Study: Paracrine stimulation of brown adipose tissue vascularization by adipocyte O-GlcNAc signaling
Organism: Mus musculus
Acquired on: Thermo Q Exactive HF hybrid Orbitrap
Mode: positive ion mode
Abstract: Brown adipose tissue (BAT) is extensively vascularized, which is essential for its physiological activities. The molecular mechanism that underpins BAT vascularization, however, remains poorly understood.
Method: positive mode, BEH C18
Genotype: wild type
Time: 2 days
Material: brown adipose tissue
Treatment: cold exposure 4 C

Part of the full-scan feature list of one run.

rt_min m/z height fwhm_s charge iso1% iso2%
9.90 647.570 8.9e5 3 1 46 -
9.90 130.988 8.5e5 10 - - -
9.90 424.283 7.7e5 3 - - -
9.90 198.186 4.6e5 3 - - -
9.90 161.970 3.9e5 10 - - -
9.90 120.980 3.5e5 8 - - -
9.91 324.290 3.0e6 3 1 22 -
9.91 367.282 2.2e6 2 1 19 -
9.91 97.969 8.7e5 10 - - -
9.91 169.120 8.1e5 11 - - -
9.91 87.082 4.0e5 6 - - -
9.91 329.245 5.1e6 3 1 22 -
9.91 361.182 4.6e6 3 1 21 37
9.91 345.210 4.2e6 3 1 20 -
9.91 329.233 1.6e6 3 1 16 14
9.91 360.185 1.5e6 3 1 19 63
9.91 351.227 1.1e6 5 1 24 -
9.91 365.178 6.5e5 3 - - -
9.91 270.279 4.2e5 3 - - -
9.92 132.958 3.4e6 10 - - -
9.92 296.295 2.1e6 6 1 16 -
9.92 133.035 2.0e6 10 1 15 14
9.92 337.271 1.7e6 2 1 22 -
9.92 185.115 1.2e6 11 - - -
9.92 173.985 1.1e6 10 - - -
9.92 318.277 9.5e5 6 1 21 -
9.92 166.985 8.4e5 7 - - -
9.92 150.969 6.8e5 10 - - -
9.92 421.293 5.5e5 3 - - -
9.92 163.988 5.3e5 10 - - -
9.92 168.981 3.8e5 10 - - -
9.93 141.959 5.0e6 6 1 4 -
9.93 131.962 2.2e6 10 - - -
9.93 101.009 2.2e6 10 1 15 -
9.93 161.012 1.6e6 7 - - -
9.93 140.962 1.6e6 10 - - -
9.93 175.985 1.0e6 10 - - -
9.93 149.012 1.0e6 10 - - -
9.93 334.310 9.8e5 4 1 23 -
9.93 119.019 9.1e5 10 - - -
9.93 98.961 8.4e5 8 - - -
9.93 176.985 6.6e5 7 - - -
9.93 177.007 5.4e5 9 - - -
9.93 136.954 4.3e5 10 - - -
9.93 113.964 4.2e5 10 - - -
9.93 177.981 3.8e5 10 - - -
9.93 149.972 3.6e5 10 - - -
9.93 102.970 3.5e5 8 - - -
9.93 178.985 3.3e5 8 - - -
9.93 145.035 3.3e5 8 - - -
9.94 144.981 3.3e5 10 - - -
9.95 350.303 1.3e6 2 - - -
9.95 379.261 1.3e6 2 - - -
9.95 328.321 1.2e6 2 - - -
9.95 356.292 1.1e6 4 - - -
9.95 374.305 1.0e6 2 - - -
9.95 357.279 6.5e5 2 - - -
9.96 327.221 4.4e6 3 1 15 -
9.96 343.193 4.4e6 3 1 15 21
9.96 278.245 4.4e6 4 1 15 -
9.96 302.245 3.5e6 6 1 20 -
9.96 352.193 2.2e6 3 1 19 39
9.96 301.211 2.0e6 2 - - -
9.96 551.436 1.8e6 3 - - -
9.96 360.324 1.5e6 4 - - -
9.96 342.196 1.5e6 3 - - -
9.96 343.269 1.4e6 3 - - -
9.96 256.040 1.2e6 4 - - -
9.96 379.282 9.7e5 3 - - -
9.96 393.297 9.5e5 3 - - -
9.96 488.312 8.5e5 2 - - -
9.96 375.219 8.4e5 3 - - -
9.96 140.068 7.7e5 8 - - -
9.96 435.274 6.0e5 3 - - -
9.96 457.256 5.8e5 2 - - -
9.96 90.977 5.7e5 3 - - -
9.96 320.235 5.3e5 4 - - -
9.96 165.091 5.0e5 3 - - -
9.96 288.287 3.9e5 6 - - -
9.96 546.354 3.9e5 4 - - -
9.96 347.189 3.8e5 3 - - -
9.96 356.189 3.7e5 2 - - -
9.96 336.221 3.6e5 2 - - -
9.96 234.058 3.6e5 28 - - -
9.97 313.205 2.8e6 2 1 15 -
9.97 311.167 2.2e6 3 1 17 49
9.97 290.303 1.8e6 3 1 22 -
9.97 538.388 1.5e6 2 1 26 -
9.97 310.170 1.2e6 3 - - -
9.97 317.305 1.1e6 2 - - -
9.97 455.334 9.9e5 3 - - -
9.97 384.219 9.3e5 2 - - -
9.97 341.200 9.2e5 3 - - -
9.97 363.287 8.8e5 2 - - -
9.97 351.196 8.5e5 2 - - -
9.97 560.369 8.0e5 2 - - -
9.97 361.280 6.7e5 2 - - -
9.97 321.242 5.9e5 3 - - -
9.97 386.220 5.3e5 3 - - -
9.97 267.157 4.8e5 8 - - -
9.97 334.331 4.6e5 2 - - -
9.97 375.295 4.2e5 2 - - -
9.97 315.162 4.0e5 2 - - -
9.97 271.263 3.6e5 3 - - -
9.97 311.243 3.4e5 2 - - -
9.97 163.076 3.4e5 33 - - -
9.98 589.565 4.2e6 2 1 44 -
9.98 322.250 2.3e6 3 1 23 -
9.98 279.102 2.1e6 84 - - -
9.98 71.072 1.9e6 2 - - -
9.98 301.141 1.7e6 11 1 18 -
9.98 347.125 1.5e6 12 1 24 -
9.98 71.073 1.4e6 2 - - -
9.98 88.076 1.2e6 8 - - -
9.98 76.568 1.2e6 3 - - -
9.98 565.567 1.2e6 3 1 51 -
9.98 329.352 1.0e6 3 - - -
9.98 76.569 8.3e5 3 - - -
9.98 240.157 7.9e5 64 - - -
9.98 307.275 6.3e5 2 - - -
9.98 194.115 5.8e5 11 - - -
9.98 587.549 5.7e5 3 - - -
9.98 163.133 5.5e5 141 - - -
9.98 331.217 4.0e5 10 - - -
9.98 203.032 4.0e5 10 - - -
9.98 71.323 3.4e5 2 - - -
9.99 352.246 3.0e6 8 1 18 -
9.99 279.159 2.3e6 43 - - -
9.99 325.143 1.2e6 55 - - -
9.99 296.219 1.0e6 5 - - -
9.99 224.186 9.4e5 101 - - -
9.99 131.107 8.2e5 169 - - -
9.99 132.102 5.1e5 21 - - -
9.99 253.141 3.9e5 11 - - -
10.00 593.599 3.3e6 2 1 42 -
10.00 210.110 1.7e6 7 - - -
10.00 266.173 1.4e6 7 1 18 -
10.00 337.235 1.1e6 7 - - -
10.00 361.327 5.5e5 5 - - -
10.00 135.121 4.8e5 98 - - -
10.00 252.217 4.7e5 98 - - -
10.00 344.228 4.3e5 13 - - -
10.00 163.039 4.0e5 85 - - -
10.00 189.016 3.7e5 6 - - -
10.01 603.467 4.2e6 3 1 41 -
10.01 355.261 3.3e6 2 1 26 -
10.01 327.227 2.5e6 3 1 20 -
10.01 350.305 2.2e6 2 - - -
10.01 382.205 9.2e5 3 - - -
10.01 170.118 7.9e5 7 - - -
10.01 305.233 7.7e5 3 - - -
10.01 335.187 6.1e5 3 - - -
10.01 128.071 4.9e5 9 - - -
10.01 563.265 4.7e5 3 - - -
10.01 173.962 4.6e5 7 - - -
10.01 300.202 4.4e5 12 - - -
10.01 131.118 3.6e5 6 - - -
10.01 162.113 3.5e5 29 - - -
10.01 439.255 3.4e5 7 - - -
10.02 77.577 4.3e6 3 - - -
10.02 337.259 4.2e6 3 1 13 14
10.02 293.284 4.1e6 2 1 25 -
10.02 336.185 3.9e6 3 1 23 44
10.02 369.209 3.6e6 3 1 26 13
10.02 83.072 3.1e6 3 - - -
10.02 339.220 2.9e6 3 1 25 -
10.02 265.253 2.7e6 3 1 19 -
10.02 378.209 2.6e6 3 1 20 103
10.02 353.236 2.5e6 3 1 17 -
10.02 83.072 2.4e6 2 - - -
10.02 90.091 2.3e6 175 - - -
10.02 365.302 2.3e6 3 1 23 -
10.02 355.193 1.6e6 3 - - -
10.02 76.076 1.5e6 5 - - -
10.02 630.513 1.3e6 2 1 46 -
10.02 333.279 1.3e6 2 - - -
10.02 367.215 1.2e6 3 1 27 -
10.02 77.827 1.2e6 3 - - -
10.02 341.178 1.2e6 3 - - -
10.02 188.128 1.2e6 8 - - -
10.02 368.212 1.0e6 3 - - -
10.02 77.828 9.8e5 2 - - -
10.02 186.149 9.6e5 66 - - -
10.02 275.273 9.1e5 2 - - -
10.02 646.485 8.4e5 2 - - -
10.02 618.441 7.6e5 3 - - -
10.02 394.263 7.0e5 2 - - -
10.02 83.323 6.8e5 2 - - -
10.02 341.352 6.3e5 3 - - -
10.02 205.988 5.0e5 17 - - -
10.02 83.323 4.9e5 2 - - -
10.02 342.336 4.8e5 2 - - -
10.02 247.242 4.6e5 3 - - -
10.02 254.248 4.4e5 3 - - -
10.02 399.178 3.7e5 4 - - -
10.02 311.185 3.6e5 5 - - -
10.03 106.086 3.7e6 8 1 6 -
10.03 305.245 3.0e6 3 - - -
10.03 591.583 1.7e6 3 1 47 -
10.03 333.291 1.5e6 3 - - -
10.03 353.352 1.3e6 2 - - -
10.03 368.201 7.1e5 4 - - -
10.03 300.290 6.0e5 4 - - -
10.03 302.943 5.4e5 2 - - -
10.03 375.250 5.3e5 3 - - -
10.03 377.212 5.3e5 3 - - -
10.03 280.105 4.7e5 56 - - -
10.03 114.066 4.4e5 13 - - -
10.03 617.511 4.2e5 4 - - -
10.03 297.279 4.0e5 5 - - -
10.03 155.107 4.0e5 67 - - -
10.03 388.254 3.8e5 10 - - -
10.03 158.154 3.5e5 146 - - -
10.03 178.108 3.4e5 37 - - -
10.03 391.284 4.1e6 2 1 30 -
10.03 365.324 3.1e6 2 1 27 -
10.03 149.024 2.8e6 64 1 9 -
10.03 413.266 2.7e6 2 - - -
10.03 345.240 2.7e6 3 1 18 -
10.03 95.323 2.5e6 3 - - -
10.03 95.324 1.8e6 3 - - -
10.03 206.139 1.7e6 181 1 12 -
10.03 404.373 1.2e6 2 - - -
10.03 679.518 1.1e6 4 - - -
10.03 695.490 7.4e5 2 - - -
10.03 296.258 5.8e5 7 - - -
10.03 95.574 5.5e5 2 - - -
10.03 195.123 5.1e5 99 - - -
10.03 370.295 4.5e5 3 - - -
10.03 117.091 4.4e5 43 - - -
10.03 318.240 4.3e5 9 - - -
10.03 209.052 4.3e5 145 - - -
10.03 249.258 4.1e5 2 - - -
10.03 95.575 3.4e5 2 - - -
10.04 267.268 2.5e6 3 - - -
10.04 393.297 9.3e5 3 - - -
10.04 371.315 8.3e5 2 - - -
10.04 369.300 4.4e5 2 - - -
10.04 280.162 4.3e5 15 - - -
10.04 519.418 4.1e5 3 - - -
10.05 378.289 1.4e6 2 2 61 -
10.05 163.112 6.2e5 104 - - -
10.05 205.086 3.5e5 42 - - -
10.05 449.285 3.4e5 4 - - -
10.06 443.268 1.4e6 3 - - -
10.06 237.161 5.8e5 2 - - -
10.06 256.227 5.8e5 3 - - -
10.06 459.240 5.7e5 2 - - -
10.09 347.226 3.6e6 3 1 20 -
10.09 363.198 3.3e6 3 1 18 39
10.09 362.201 1.2e6 3 1 21 49
10.09 353.243 1.1e6 3 1 19 -
10.09 331.248 8.8e5 3 - - -
10.09 407.313 7.5e5 2 - - -
10.09 376.321 6.1e5 2 - - -
10.09 87.082 5.5e5 9 - - -
10.09 331.261 4.6e5 3 - - -
10.09 367.194 3.7e5 2 - - -
10.10 381.277 5.6e5 3 - - -
10.10 309.279 5.6e5 3 - - -
10.10 351.289 5.6e5 3 - - -
10.10 489.314 5.3e5 3 - - -
10.10 511.296 3.9e5 2 - - -
10.11 552.404 3.7e5 2 - - -
10.12 309.210 4.3e5 3 - - -
10.12 434.306 4.3e5 2 - - -
10.14 317.245 4.3e5 3 - - -
10.16 436.321 2.9e6 3 1 31 -
10.16 335.226 1.6e6 3 1 17 -
10.16 351.198 9.1e5 3 - - -
10.16 324.326 4.5e5 3 - - -
10.16 350.201 3.8e5 3 - - -
10.17 351.274 4.4e5 2 - - -
10.19 132.958 5.1e6 10 - - -
10.19 161.012 3.1e6 9 - - -
10.19 125.986 1.0e6 11 - - -
10.19 184.986 3.8e5 73 - - -
10.21 298.310 1.8e6 3 1 22 -
10.21 320.292 7.8e5 3 - - -
10.21 365.303 6.1e5 3 - - -
10.22 161.012 3.7e6 6 - - -
10.26 323.226 2.7e6 3 1 21 -
10.27 355.252 1.2e6 3 1 19 -
10.27 367.318 1.2e6 2 - - -
10.27 371.224 1.1e6 3 1 21 22
10.27 169.120 9.3e5 67 - - -
10.27 210.110 8.6e5 5 - - -
10.27 339.198 7.3e5 3 - - -
10.27 380.225 6.8e5 3 - - -
10.27 329.243 6.7e5 2 - - -
10.27 241.177 5.8e5 68 - - -
10.27 140.068 5.2e5 5 - - -
10.27 338.201 4.9e5 3 - - -
10.27 371.301 4.8e5 3 - - -
10.27 370.227 4.6e5 3 - - -
10.27 341.198 3.8e5 2 - - -
10.27 369.231 3.5e5 3 - - -
10.28 341.236 5.0e5 3 - - -
10.28 253.141 3.6e5 58 - - -
10.29 499.275 3.5e6 2 1 28 -
10.29 494.320 2.6e6 2 1 29 -
10.29 477.293 1.3e6 2 1 32 -
10.29 522.351 5.4e5 2 - - -
10.29 649.661 5.3e5 2 - - -
10.29 814.628 4.5e5 2 - - -
10.29 419.316 3.5e5 8 - - -
10.29 381.384 3.4e5 3 - - -
10.30 207.159 4.9e6 170 1 11 -
10.30 697.658 3.5e6 3 1 53 11
10.30 344.350 9.2e5 3 - - -
10.30 90.079 7.1e5 3 - - -
10.30 261.131 6.6e5 119 - - -
10.30 90.080 5.2e5 3 - - -
10.31 349.241 2.5e6 3 1 23 -
10.31 383.400 2.3e6 3 1 25 -
10.31 376.298 2.3e6 3 1 22 -
10.31 365.214 2.0e6 3 1 26 13
10.31 422.294 1.3e6 3 1 24 -
10.31 84.584 1.2e6 3 - - -
10.31 321.315 8.9e5 3 - - -
10.31 84.585 8.5e5 3 - - -
10.31 339.340 8.3e5 3 - - -
10.31 364.217 7.9e5 3 - - -
10.31 619.614 7.7e5 3 1 46 -
10.31 365.290 5.8e5 3 - - -
10.31 438.267 5.7e5 3 - - -
10.31 381.268 4.8e5 2 - - -
10.31 355.258 4.5e5 3 - - -
10.31 367.252 3.5e5 2 - - -
10.31 311.294 3.5e5 3 - - -
10.31 437.270 3.3e5 3 - - -
10.32 161.970 5.8e5 87 - - -
10.32 188.648 5.1e5 5 2 24 -
10.32 369.384 3.5e5 4 - - -
10.33 217.105 1.0e6 99 - - -
10.34 409.329 1.9e6 2 1 24 -
10.34 387.347 4.2e5 2 - - -
10.34 404.373 3.6e5 2 - - -
10.37 101.009 4.0e6 26 - - -
10.37 125.986 1.1e6 6 - - -
10.37 379.318 4.5e5 3 - - -
10.40 228.121 4.5e5 69 - - -
10.42 161.012 4.0e6 10 - - -
10.43 131.962 4.2e6 26 - - -
10.43 120.980 5.9e5 37 - - -
10.46 134.997 1.2e6 29 - - -
10.48 101.009 4.0e6 4 - - -
10.48 670.469 1.4e6 2 1 44 -
10.48 675.423 4.5e5 3 1 39 -
10.48 149.096 3.6e5 3 - - -
10.51 529.387 7.0e5 3 1 27 -
10.53 172.095 3.4e6 56 1 7 -
10.53 185.115 1.5e6 88 - - -
10.53 115.037 1.2e6 39 - - -
10.53 129.052 8.1e5 99 - - -
10.54 183.136 3.9e5 69 - - -
10.55 145.047 6.6e5 21 - - -
10.56 161.012 4.5e6 32 - - -
10.56 536.166 1.4e6 3 1 39 31
10.56 76.076 8.9e5 21 - - -
10.56 90.977 3.4e5 50 - - -
10.57 173.079 1.0e6 67 - - -
10.57 157.084 6.4e5 67 - - -
10.57 255.268 3.7e5 3 - - -
10.60 86.953 4.8e5 66 - - -
10.61 88.084 3.1e6 36 - - -
10.61 141.089 4.6e5 175 - - -
10.62 133.035 4.2e6 68 - - -
10.62 340.357 3.2e6 3 1 22 -
10.62 362.339 1.7e6 3 1 21 -
10.62 134.997 1.3e6 3 - - -
10.62 395.350 5.0e5 2 - - -
10.63 125.986 9.7e5 2 - - -
10.64 469.366 2.3e6 3 1 27 -
10.64 87.082 4.9e5 20 - - -
10.64 421.365 3.7e5 3 - - -
10.65 429.373 3.2e6 3 1 33 -
10.65 366.373 2.7e6 3 1 27 -
10.65 388.355 1.7e6 3 1 22 -
10.68 102.970 6.4e5 42 - - -
10.69 134.997 1.3e6 13 - - -
10.70 152.020 4.3e5 79 - - -
10.71 615.580 4.5e5 5 1 50 -
10.72 593.599 4.4e5 6 1 44 -
10.79 125.986 1.0e6 9 - - -
10.79 99.042 3.4e5 59 - - -
10.82 421.754 4.0e5 3 2 49 -
10.83 804.554 5.7e5 3 1 58 -
10.85 365.320 5.7e5 3 1 32 -
10.85 698.499 4.7e5 3 1 58 -
10.89 780.554 1.3e6 4 1 51 12
10.89 409.754 7.8e5 4 2 45 -
10.89 802.536 4.5e5 4 1 49 -
10.89 701.559 4.1e5 3 1 41 -
10.89 128.071 3.8e5 42 - - -
10.90 134.997 1.4e6 9 - - -
10.91 854.569 6.9e5 3 1 46 -
10.91 446.762 3.9e5 3 2 55 -
10.93 762.507 7.0e5 4 1 47 -
10.93 400.731 6.7e5 3 2 47 -
